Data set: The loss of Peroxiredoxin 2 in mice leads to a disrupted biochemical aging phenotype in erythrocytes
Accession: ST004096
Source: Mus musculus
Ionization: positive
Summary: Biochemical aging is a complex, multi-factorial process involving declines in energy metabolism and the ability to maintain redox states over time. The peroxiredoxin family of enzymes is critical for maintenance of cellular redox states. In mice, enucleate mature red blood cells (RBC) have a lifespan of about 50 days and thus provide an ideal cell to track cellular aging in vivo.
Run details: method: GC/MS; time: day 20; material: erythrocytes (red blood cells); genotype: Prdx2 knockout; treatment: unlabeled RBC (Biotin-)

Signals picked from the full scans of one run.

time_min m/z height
4.35 145.0 3.9e5
4.36 146.4 4.0e6
4.36 72.0 1.6e6
4.36 131.0 1.3e6
4.36 219.1 1.2e6
4.36 189.3 5.5e5
4.36 193.1 4.9e5
4.36 66.9 4.5e5
4.36 57.0 3.8e5
4.36 73.0 3.7e7
4.36 147.1 2.7e7
4.36 117.0 2.0e7
4.36 191.2 4.8e6
4.36 190.2 3.7e6
4.36 66.1 2.6e6
4.36 145.7 2.3e6
4.36 133.0 2.1e6
4.36 59.1 1.7e6
4.36 192.2 1.2e6
4.36 116.0 1.1e6
4.36 88.1 1.0e6
4.36 58.1 8.8e5
4.36 55.1 7.4e5
4.36 115.1 6.5e5
4.36 101.1 6.0e5
4.36 144.7 5.3e5
4.36 57.2 4.0e5
4.36 61.1 3.9e5
4.36 132.0 3.8e5
4.37 71.2 4.2e5
4.42 221.1 1.1e6
4.46 73.0 5.0e6
4.46 103.1 7.1e5
4.46 192.1 5.4e5
4.47 72.2 7.9e5
4.50 75.0 6.3e5
4.61 217.2 4.0e5
4.61 147.1 3.1e6
4.69 142.2 4.6e5
4.69 143.1 3.1e6
